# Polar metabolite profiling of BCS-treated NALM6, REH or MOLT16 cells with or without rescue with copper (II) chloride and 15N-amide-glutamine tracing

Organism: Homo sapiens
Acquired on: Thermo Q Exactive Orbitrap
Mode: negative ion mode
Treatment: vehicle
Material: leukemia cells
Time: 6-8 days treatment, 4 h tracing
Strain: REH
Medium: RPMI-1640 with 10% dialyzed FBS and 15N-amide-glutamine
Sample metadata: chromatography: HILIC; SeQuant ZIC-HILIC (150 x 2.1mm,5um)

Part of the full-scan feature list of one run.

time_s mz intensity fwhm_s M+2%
457 168.985 5.4e5 7 -
457 167.006 5.0e5 9 -
457 245.016 4.8e5 3 -
457 201.053 4.5e5 6 -
457 408.060 4.3e5 3 -
457 245.982 3.8e5 4 -
457 242.982 3.8e5 4 -
457 164.990 3.8e5 6 -
457 148.053 3.8e5 6 -
457 109.042 3.7e5 13 -
457 277.038 3.7e5 7 -
457 123.017 3.6e5 7 -
457 134.038 3.6e5 6 -
457 227.006 3.5e5 4 -
457 124.996 3.4e5 6 -
457 287.059 3.4e5 6 -
457 193.009 3.0e5 9 -
457 426.070 3.0e5 2 -
457 135.988 3.0e5 6 -
457 151.982 3.0e5 6 -
457 154.964 2.9e5 6 -
457 261.073 2.9e5 3 -
457 166.056 2.8e5 7 -
457 137.037 2.7e5 12 -
457 98.743 2.7e5 6 -
457 148.996 2.6e5 7 -
457 168.014 2.5e5 7 -
457 154.982 2.5e5 6 -
457 321.001 2.5e5 3 -
457 122.026 2.5e5 18 -
457 321.985 2.4e5 3 -
457 136.042 2.4e5 18 -
457 136.053 2.2e5 4 -
457 322.059 2.2e5 4 -
457 122.038 2.2e5 6 -
457 130.089 2.2e5 7 -
457 241.021 2.2e5 3 -
457 120.058 2.1e5 6 -
457 230.982 2.1e5 4 -
457 185.988 2.1e5 10 -
457 146.047 1.9e5 12 -
457 395.175 1.9e5 4 -
457 161.037 1.9e5 7 -
457 131.017 1.9e5 13 -
457 174.042 1.9e5 6 -
457 229.047 1.8e5 3 -
457 167.990 1.8e5 9 -
457 244.974 1.8e5 4 -
457 304.068 1.7e5 7 -
457 114.021 1.6e5 18 -
457 217.017 1.6e5 7 -
457 185.970 1.6e5 6 -
457 165.021 1.6e5 18 -
457 301.011 1.5e5 4 -
457 253.003 1.5e5 6 -
457 154.949 1.5e5 6 -
457 183.001 1.5e5 16 -
457 125.037 1.5e5 10 -
459 87.009 1.5e6 9 -
459 350.976 1.0e6 5 -
459 166.016 2.4e5 18 -
460 75.009 2.3e6 10 -
462 375.075 1.9e6 3 -
462 304.037 1.7e6 3 -
462 461.076 1.6e6 7 -
462 103.004 1.5e6 9 -
462 163.026 1.5e6 12 -
462 320.044 1.4e6 3 -
462 350.976 9.3e5 3 -
462 323.044 8.4e5 3 -
462 220.036 8.4e5 3 -
462 476.087 8.1e5 19 -
462 106.997 6.7e5 6 -
462 76.970 6.5e5 12 -
462 161.011 6.5e5 12 -
462 128.001 5.9e5 6 -
462 351.012 5.9e5 18 18
462 380.987 5.1e5 3 -
462 95.980 5.0e5 6 -
462 133.016 4.7e5 6 -
462 88.988 4.6e5 12 -
462 72.993 4.5e5 6 -
462 277.038 4.2e5 3 -
462 460.079 4.0e5 7 -
462 365.036 3.6e5 6 -
462 193.025 3.5e5 12 -
462 319.048 3.5e5 4 -
462 297.047 3.4e5 3 -
462 160.027 3.2e5 6 -
462 322.047 3.0e5 3 -
462 100.004 2.6e5 6 -
462 144.032 2.2e5 12 -
462 226.998 2.2e5 3 -
462 96.978 2.1e5 12 -
462 458.904 1.9e5 6 -
462 131.000 1.8e5 6 -
462 275.022 1.8e5 5 -
462 73.030 1.7e5 6 -
462 84.009 1.5e5 12 -
462 104.992 1.5e5 6 -
462 307.068 1.5e5 3 -
462 295.886 1.5e5 6 -
463 487.095 1.7e5 10 -
463 106.042 2.1e5 13 -
464 462.080 3.0e5 12 -
464 475.090 2.5e5 7 -
464 575.107 1.9e5 18 -
464 437.075 1.7e5 14 -
464 478.088 1.5e5 9 -
465 75.009 1.6e6 7 -
465 350.976 7.0e5 3 -
465 83.025 5.1e5 15 -
465 98.025 4.0e5 15 -
465 99.020 3.2e5 13 -
468 101.025 2.1e6 15 -
468 99.009 1.3e6 6 -
468 209.031 1.2e6 6 -
468 89.025 1.1e6 19 -
468 162.042 1.1e6 18 -
468 118.016 8.3e5 18 -
468 165.042 6.2e5 19 -
468 83.014 3.8e5 12 -
468 177.042 3.5e5 18 -
468 192.053 3.4e5 6 -
468 172.027 3.2e5 10 -
468 96.960 2.7e5 12 -
468 189.005 2.6e5 6 -
468 110.026 2.4e5 16 -
468 96.970 1.9e5 13 -
468 189.053 1.9e5 7 -
468 91.022 1.9e5 7 -
468 113.001 1.7e5 12 -
468 143.109 1.6e5 7 -
469 425.058 2.6e5 15 -
469 257.031 1.3e6 15 -
469 88.004 8.6e5 9 -
469 233.031 8.5e5 7 -
469 117.021 6.6e5 16 -
469 398.058 5.4e5 6 -
469 86.025 3.9e5 13 -
469 364.053 3.0e5 16 -
469 100.041 2.1e5 12 -
469 294.084 1.7e5 9 -
470 362.994 1.7e6 3 -
470 275.014 1.3e6 3 -
470 229.987 1.3e6 3 15
470 350.976 1.1e6 3 10
470 426.938 9.2e5 4 14
470 260.994 8.9e5 6 -
470 625.950 7.8e5 6 -
470 275.980 6.1e5 3 -
470 273.977 6.0e5 3 -
470 274.001 5.7e5 3 -
470 303.976 5.6e5 3 -
470 228.014 3.6e5 3 -
470 277.944 3.5e5 10 -
470 584.978 3.4e5 10 -
470 426.955 2.9e5 12 -
470 261.981 2.9e5 6 -
470 555.021 2.3e5 6 -
470 594.980 2.3e5 9 -
470 269.040 2.2e5 7 -
470 426.071 2.2e5 9 -
470 602.005 2.0e5 10 -
470 232.975 1.9e5 6 -
470 321.986 1.9e5 7 -
470 242.983 1.6e5 3 -
472 416.948 3.6e5 8 -
474 138.988 2.4e6 6 -
474 276.988 1.4e6 6 -
474 275.014 1.0e6 4 -
474 275.980 3.9e5 3 -
474 303.975 3.2e5 3 -
474 283.265 2.4e5 18 -
474 398.956 2.0e5 10 -
474 302.053 1.8e5 10 -
474 230.991 1.7e5 3 -
474 332.063 1.6e5 10 -
474 605.004 1.5e5 6 -
475 364.992 2.2e6 5 -
475 409.044 1.8e6 11 -
475 259.047 5.1e5 19 -
475 409.026 2.7e5 13 -
475 357.095 2.3e5 10 -
475 209.031 1.9e6 4 -
475 162.042 1.8e6 4 -
475 390.050 1.8e6 6 -
475 406.044 1.7e6 11 27
475 403.061 1.5e6 7 27
475 111.011 1.5e6 6 -
475 101.025 1.4e6 6 -
475 165.042 1.3e6 4 -
475 99.009 1.3e6 6 -
475 181.993 1.3e6 6 -
475 233.031 1.3e6 3 -
475 382.064 1.1e6 3 -
475 201.042 1.0e6 4 -
475 119.037 9.4e5 4 -
475 85.030 8.7e5 6 -
475 243.052 8.7e5 10 -
475 401.058 8.5e5 4 -
475 117.021 8.4e5 10 -
475 390.038 8.2e5 11 -
475 213.983 8.1e5 7 -
475 115.005 8.0e5 15 -
475 218.032 7.9e5 4 -
475 408.060 7.8e5 10 -
475 505.066 7.8e5 10 -
475 229.978 7.7e5 5 -
475 192.053 7.2e5 4 -
475 118.016 7.1e5 4 -
475 128.037 7.1e5 30 -
475 305.052 7.0e5 4 -
475 331.049 6.7e5 10 -
475 124.000 6.5e5 6 -
475 255.234 6.4e5 7 -
475 405.048 6.0e5 6 -
475 141.021 5.7e5 4 -
475 175.026 5.7e5 6 -
475 424.055 5.4e5 11 -
475 200.999 5.4e5 4 -
475 304.049 5.4e5 11 -
475 303.037 5.3e5 4 -
475 381.079 5.3e5 6 -
475 293.052 5.2e5 10 -
475 346.079 5.0e5 4 -
475 479.086 4.9e5 19 -
475 151.998 4.8e5 4 -
475 128.001 4.5e5 4 -
475 381.032 4.3e5 6 -
475 389.054 4.3e5 10 -
475 71.014 4.2e5 4 -
475 113.026 4.2e5 4 -
475 167.006 4.2e5 6 -
475 177.042 4.2e5 9 -
475 294.994 4.1e5 6 -
475 172.027 4.0e5 9 -
475 143.000 3.9e5 6 -
475 382.966 3.9e5 9 -
475 234.063 3.9e5 4 -
475 419.066 3.8e5 18 -
475 291.009 3.5e5 13 -
475 407.064 3.4e5 7 -
475 185.988 3.3e5 4 -
475 166.056 3.3e5 4 -
475 504.083 3.3e5 7 -
475 189.053 3.2e5 4 -
475 350.054 3.2e5 6 -
475 127.005 3.1e5 4 -
475 427.055 3.1e5 10 -
475 132.032 3.1e5 4 -
475 159.031 3.0e5 4 -
475 293.177 3.0e5 11 -
475 249.043 3.0e5 10 -
475 325.998 2.9e5 6 -
475 377.074 2.8e5 7 -
475 262.058 2.8e5 4 -
475 277.057 2.8e5 12 -
475 422.004 2.8e5 11 -
475 364.070 2.8e5 6 -
475 523.076 2.8e5 11 -
475 242.177 2.7e5 14 -
475 233.048 2.5e5 6 -
475 148.996 2.5e5 4 -
475 335.063 2.5e5 13 -
475 122.026 2.4e5 31 -
475 421.044 2.4e5 10 -
475 334.059 2.4e5 6 -
475 404.046 2.3e5 9 -
475 166.016 2.3e5 15 -
475 152.037 2.2e5 4 -
475 245.031 2.2e5 12 -
475 168.014 2.2e5 6 -
475 372.972 2.2e5 11 -
475 249.062 2.1e5 7 -
475 229.036 2.1e5 7 -
475 403.033 2.1e5 7 -
475 423.059 2.1e5 10 -
475 221.031 2.0e5 6 -
475 423.071 2.0e5 7 -
475 121.001 2.0e5 4 -
475 321.047 2.0e5 19 -
475 157.125 1.9e5 6 -
475 478.104 1.9e5 4 -
475 286.057 1.9e5 11 -
475 126.021 1.8e5 27 -
475 123.011 1.8e5 4 -
475 229.960 1.8e5 6 -
475 474.088 1.7e5 21 -
475 522.094 1.7e5 6 -
475 114.058 1.7e5 21 -
475 143.109 1.7e5 4 -
475 418.044 1.6e5 12 -
475 263.041 1.6e5 9 -
475 342.045 1.6e5 7 -
475 405.085 1.6e5 7 -
475 225.042 1.6e5 7 -
475 207.024 1.6e5 4 -
475 251.998 1.5e5 7 -
475 303.052 1.5e5 6 -
475 460.092 1.5e5 11 -
475 549.989 1.5e5 18 -
475 419.036 1.5e5 6 -
477 616.087 2.3e5 8 -
477 328.068 1.6e5 6 -
480 80.965 1.1e6 9 -
480 87.009 7.2e5 10 -
480 112.990 3.1e5 7 -
480 98.025 3.0e5 7 -
480 74.025 2.8e5 7 -
480 129.032 2.4e5 7 -
480 96.970 1.7e5 7 -
480 102.020 1.7e5 7 -
480 83.014 1.7e5 10 -
480 113.001 1.6e5 7 -
480 95.980 1.6e5 7 -
481 103.004 1.5e6 7 -
483 362.042 2.5e6 7 -
483 277.038 2.3e6 7 -
483 378.049 2.3e6 3 -
483 362.054 1.2e6 3 -
483 171.031 1.2e6 10 -
483 305.033 1.0e6 8 -
483 323.063 8.9e5 3 -
483 380.053 8.2e5 8 -
483 477.070 7.9e5 3 -
483 433.080 7.9e5 3 -
483 201.042 5.8e5 9 -
483 346.078 5.7e5 3 -
483 377.053 5.6e5 7 -
483 276.041 5.2e5 8 -
483 375.038 4.9e5 3 -
483 262.065 3.9e5 7 -
483 393.049 3.7e5 7 -
483 353.054 3.6e5 8 -
483 361.058 3.3e5 3 -
483 243.052 3.3e5 3 -
483 333.028 3.2e5 8 -
483 233.048 3.1e5 3 -
483 336.074 3.0e5 3 -
483 155.002 3.0e5 9 -
483 334.057 2.8e5 6 -
483 303.036 2.5e5 3 -
483 304.036 2.5e5 3 -
483 432.084 2.5e5 3 -
483 257.031 2.4e5 3 -
483 379.033 2.0e5 8 -
483 319.049 2.0e5 9 -
483 476.073 1.9e5 3 -
483 345.028 1.9e5 9 -
483 132.032 1.9e5 9 -
483 495.081 1.9e5 5 -
483 379.069 1.8e5 9 -
483 234.063 1.8e5 3 -
483 397.008 1.7e5 8 -
483 351.038 1.6e5 8 -
483 247.027 1.6e5 3 -
485 332.044 1.7e5 8 -
486 133.016 2.0e6 6 -
487 229.987 2.4e5 3 -
487 291.054 2.0e6 4 -
487 306.052 1.2e6 8 -
487 373.071 8.3e5 3 -
487 369.014 7.1e5 4 -
487 380.065 6.0e5 8 -
487 290.057 5.5e5 3 -
487 367.069 4.9e5 3 -
487 308.982 4.2e5 3 -
487 351.012 3.9e5 7 -
487 376.051 3.4e5 3 -
487 266.999 3.3e5 4 -
487 287.053 3.2e5 7 -
487 259.046 3.1e5 3 -
487 403.556 3.1e5 3 -
487 247.064 2.8e5 3 -
487 365.054 2.8e5 8 -
487 229.959 2.5e5 4 -
487 260.994 2.5e5 3 -
487 402.992 2.5e5 3 -
487 263.059 2.4e5 4 -
487 377.035 2.1e5 3 -
487 277.057 2.1e5 4 -
487 222.063 2.1e5 4 -
487 231.033 2.1e5 3 -
487 166.056 2.1e5 10 -
487 315.034 2.0e5 3 -
487 275.003 1.9e5 3 -
487 127.022 1.8e5 10 -
487 246.062 1.7e5 3 -
487 372.073 1.6e5 2 -
487 350.043 1.6e5 3 -
489 245.972 5.7e5 3 -
489 154.949 2.1e5 7 -
490 229.987 2.1e6 3 -
490 364.991 1.6e6 3 -
490 138.004 1.0e6 7 -
490 380.065 9.0e5 3 -
490 181.993 8.6e5 12 -
490 189.022 8.0e5 10 -
490 276.988 7.3e5 3 -
